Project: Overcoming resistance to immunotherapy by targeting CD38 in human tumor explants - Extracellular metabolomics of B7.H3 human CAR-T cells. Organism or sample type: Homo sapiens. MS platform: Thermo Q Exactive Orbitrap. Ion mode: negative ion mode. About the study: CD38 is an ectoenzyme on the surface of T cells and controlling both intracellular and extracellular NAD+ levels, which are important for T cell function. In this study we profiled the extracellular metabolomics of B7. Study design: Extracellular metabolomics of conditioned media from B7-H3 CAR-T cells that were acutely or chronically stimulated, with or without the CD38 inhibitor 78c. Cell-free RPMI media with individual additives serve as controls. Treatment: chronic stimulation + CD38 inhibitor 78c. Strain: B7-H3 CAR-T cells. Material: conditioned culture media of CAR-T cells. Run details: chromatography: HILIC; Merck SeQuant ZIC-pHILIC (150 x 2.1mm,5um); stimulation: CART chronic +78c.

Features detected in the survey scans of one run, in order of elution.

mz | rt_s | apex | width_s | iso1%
377.072 | 476 | 3.7e5 | 21 | -
284.031 | 476 | 3.5e5 | 11 | -
348.062 | 476 | 3.1e5 | 25 | -
327.037 | 476 | 3.1e5 | 13 | -
365.090 | 476 | 3.0e5 | 23 | -
435.095 | 476 | 2.9e5 | 23 | -
122.975 | 476 | 2.9e5 | 45 | -
453.104 | 476 | 2.8e5 | 13 | -
480.100 | 476 | 2.6e5 | 24 | -
468.104 | 477 | 2.1e6 | 18 | -
367.069 | 477 | 1.7e6 | 22 | -
380.072 | 477 | 9.8e5 | 23 | -
370.111 | 477 | 6.9e5 | 13 | -
406.079 | 477 | 6.2e5 | 26 | -
115.020 | 477 | 6.0e5 | 9 | -
284.039 | 477 | 5.2e5 | 16 | -
476.869 | 477 | 3.9e5 | 17 | -
657.150 | 477 | 3.7e5 | 11 | -
290.051 | 477 | 3.5e5 | 20 | -
359.119 | 477 | 3.4e5 | 13 | -
253.092 | 477 | 2.9e5 | 10 | -
190.042 | 477 | 2.8e5 | 13 | -
715.810 | 477 | 2.7e5 | 22 | 79
471.078 | 479 | 2.0e6 | 21 | -
337.094 | 479 | 1.5e6 | 14 | -
411.095 | 479 | 5.3e5 | 23 | -
336.098 | 479 | 3.7e5 | 14 | -
482.132 | 479 | 3.1e5 | 18 | -
204.056 | 479 | 2.9e5 | 21 | -
394.079 | 480 | 2.2e6 | 20 | 12
377.088 | 480 | 2.1e6 | 24 | -
149.045 | 480 | 1.4e6 | 14 | -
151.996 | 480 | 1.4e6 | 33 | -
364.069 | 480 | 1.2e6 | 22 | -
162.040 | 480 | 1.1e6 | 36 | -
172.025 | 480 | 1.1e6 | 28 | -
470.082 | 480 | 9.4e5 | 20 | -
511.110 | 480 | 9.2e5 | 17 | -
580.130 | 480 | 7.6e5 | 14 | -
553.160 | 480 | 6.3e5 | 14 | -
229.035 | 480 | 5.5e5 | 24 | -
422.111 | 480 | 5.0e5 | 20 | -
371.083 | 480 | 4.3e5 | 18 | -
389.167 | 480 | 4.3e5 | 8 | -
284.031 | 480 | 3.8e5 | 15 | -
289.960 | 480 | 3.7e5 | 28 | -
659.129 | 480 | 3.4e5 | 15 | -
174.096 | 480 | 3.3e5 | 13 | -
447.095 | 480 | 3.2e5 | 26 | -
72.993 | 480 | 3.1e5 | 22 | -
505.100 | 480 | 2.8e5 | 8 | -
743.206 | 480 | 2.6e5 | 9 | -
829.112 | 480 | 2.6e5 | 25 | -
129.019 | 481 | 2.6e6 | 7 | -
445.082 | 481 | 1.3e6 | 18 | -
547.167 | 481 | 9.2e5 | 11 | 38
269.087 | 481 | 8.4e5 | 13 | -
235.045 | 481 | 6.2e5 | 29 | -
349.093 | 481 | 6.2e5 | 22 | -
392.080 | 481 | 4.9e5 | 18 | -
276.077 | 481 | 4.9e5 | 18 | -
126.998 | 481 | 4.6e5 | 5 | -
91.778 | 481 | 4.5e5 | 14 | -
73.029 | 481 | 4.4e5 | 33 | -
124.040 | 481 | 4.1e5 | 53 | -
242.051 | 481 | 4.0e5 | 15 | -
102.028 | 481 | 3.7e5 | 18 | -
368.072 | 481 | 3.2e5 | 14 | -
393.102 | 481 | 3.1e5 | 20 | -
335.078 | 481 | 3.0e5 | 29 | -
405.066 | 481 | 3.0e5 | 25 | -
362.089 | 481 | 2.9e5 | 24 | -
757.203 | 481 | 2.9e5 | 9 | -
217.029 | 482 | 6.5e5 | 16 | -
463.092 | 482 | 6.3e5 | 18 | -
320.079 | 482 | 4.2e5 | 9 | -
496.054 | 482 | 2.7e5 | 14 | -
323.062 | 483 | 2.6e6 | 28 | 14
277.073 | 483 | 2.3e6 | 16 | 12
348.074 | 483 | 2.3e6 | 22 | 18
215.032 | 483 | 1.8e6 | 15 | -
131.035 | 483 | 1.7e6 | 18 | -
262.056 | 483 | 1.6e6 | 26 | -
85.029 | 483 | 1.6e6 | 18 | -
293.051 | 483 | 1.3e6 | 33 | 21
189.051 | 483 | 1.1e6 | 31 | -
205.052 | 483 | 1.1e6 | 22 | -
272.088 | 483 | 9.6e5 | 37 | -
616.087 | 483 | 9.3e5 | 29 | 25
278.981 | 483 | 8.0e5 | 15 | -
347.078 | 483 | 7.5e5 | 18 | -
350.089 | 483 | 6.9e5 | 18 | -
510.130 | 483 | 6.8e5 | 13 | -
277.085 | 483 | 6.2e5 | 9 | -
95.014 | 483 | 5.4e5 | 14 | -
404.063 | 483 | 5.4e5 | 25 | -
358.046 | 483 | 5.2e5 | 10 | -
419.034 | 483 | 5.1e5 | 26 | -
396.083 | 483 | 4.9e5 | 23 | -
365.072 | 483 | 4.2e5 | 18 | -
472.081 | 483 | 4.2e5 | 20 | -
148.991 | 483 | 3.9e5 | 15 | -
375.091 | 483 | 3.9e5 | 17 | -
444.085 | 483 | 3.8e5 | 18 | -
190.026 | 483 | 3.6e5 | 15 | -
206.030 | 483 | 3.5e5 | 40 | -
116.928 | 483 | 3.4e5 | 30 | -
135.945 | 483 | 3.2e5 | 44 | -
334.094 | 483 | 2.9e5 | 23 | -
566.134 | 483 | 2.8e5 | 18 | -
425.110 | 483 | 2.8e5 | 16 | -
546.171 | 483 | 2.7e5 | 9 | -
139.015 | 483 | 2.6e5 | 29 | -
404.137 | 483 | 2.6e5 | 15 | -
352.105 | 484 | 2.6e6 | 10 | 13
125.024 | 484 | 1.9e6 | 22 | -
397.079 | 484 | 1.5e6 | 22 | -
492.103 | 484 | 1.5e6 | 20 | -
450.104 | 484 | 1.2e6 | 21 | -
153.016 | 484 | 1.1e6 | 15 | -
395.100 | 484 | 8.2e5 | 23 | -
96.977 | 484 | 7.6e5 | 73 | -
393.083 | 484 | 7.5e5 | 18 | -
308.098 | 484 | 7.2e5 | 18 | -
351.057 | 484 | 6.6e5 | 10 | -
396.095 | 484 | 6.2e5 | 25 | -
83.014 | 484 | 5.5e5 | 28 | -
288.053 | 484 | 4.2e5 | 28 | -
89.022 | 484 | 3.9e5 | 23 | -
305.000 | 484 | 3.9e5 | 26 | -
395.063 | 484 | 3.7e5 | 20 | -
88.988 | 484 | 3.5e5 | 39 | -
209.030 | 484 | 3.1e5 | 46 | -
446.084 | 484 | 3.0e5 | 17 | -
409.079 | 484 | 3.0e5 | 20 | -
148.043 | 485 | 7.1e5 | 21 | -
481.100 | 485 | 6.2e5 | 21 | -
97.029 | 485 | 4.9e5 | 25 | -
99.045 | 485 | 3.5e5 | 16 | -
89.027 | 485 | 3.2e5 | 24 | -
285.025 | 485 | 3.2e5 | 25 | -
550.057 | 485 | 2.9e5 | 22 | -
392.101 | 485 | 2.8e5 | 9 | -
359.042 | 487 | 1.7e6 | 13 | 14
511.128 | 487 | 8.0e5 | 9 | -
351.109 | 487 | 6.3e5 | 10 | -
164.056 | 487 | 4.0e5 | 18 | -
127.000 | 487 | 3.7e5 | 9 | -
255.062 | 487 | 3.4e5 | 9 | -
170.987 | 487 | 2.7e5 | 6 | -
76.970 | 488 | 1.4e6 | 76 | -
327.047 | 488 | 1.3e6 | 9 | -
84.009 | 488 | 5.5e5 | 71 | -
499.141 | 488 | 4.7e5 | 14 | -
319.067 | 488 | 4.5e5 | 22 | -
383.114 | 488 | 3.8e5 | 14 | -
146.082 | 488 | 3.8e5 | 12 | -
321.063 | 488 | 3.3e5 | 15 | -
172.001 | 489 | 8.2e5 | 18 | -
153.067 | 489 | 4.7e5 | 13 | -
123.056 | 489 | 4.1e5 | 17 | -
361.058 | 490 | 2.8e6 | 14 | 13
102.056 | 490 | 1.8e6 | 15 | -
213.051 | 490 | 1.3e6 | 28 | 12
360.062 | 490 | 6.6e5 | 13 | -
110.024 | 490 | 4.3e5 | 98 | -
427.052 | 490 | 2.7e5 | 16 | -
330.051 | 491 | 6.5e5 | 23 | -
539.122 | 491 | 4.9e5 | 10 | -
227.067 | 491 | 3.6e5 | 12 | -
306.039 | 491 | 3.1e5 | 8 | -
190.072 | 492 | 6.4e5 | 10 | -
487.001 | 492 | 4.1e5 | 10 | -
343.088 | 492 | 4.1e5 | 12 | -
336.074 | 492 | 3.9e5 | 9 | -
204.999 | 492 | 3.8e5 | 17 | -
399.089 | 492 | 2.7e5 | 6 | -
409.025 | 494 | 2.0e6 | 12 | 18
478.136 | 494 | 1.0e6 | 9 | -
189.004 | 494 | 6.0e5 | 31 | -
151.984 | 494 | 5.5e5 | 12 | -
417.010 | 494 | 4.4e5 | 8 | -
390.048 | 494 | 4.1e5 | 9 | -
455.047 | 494 | 3.9e5 | 7 | -
375.056 | 494 | 3.2e5 | 41 | -
447.061 | 494 | 3.2e5 | 9 | -
533.024 | 494 | 2.7e5 | 6 | -
331.047 | 495 | 2.8e6 | 21 | 12
362.053 | 495 | 2.4e6 | 8 | 14
247.093 | 495 | 9.7e5 | 10 | -
326.091 | 495 | 5.5e5 | 9 | -
408.028 | 495 | 4.8e5 | 10 | -
504.079 | 495 | 3.4e5 | 10 | -
371.986 | 495 | 3.2e5 | 10 | -
372.970 | 495 | 3.0e5 | 10 | -
116.983 | 496 | 6.3e5 | 29 | -
344.976 | 496 | 6.0e5 | 9 | -
290.033 | 496 | 4.8e5 | 15 | -
198.954 | 496 | 4.3e5 | 21 | -
204.014 | 496 | 3.2e5 | 28 | -
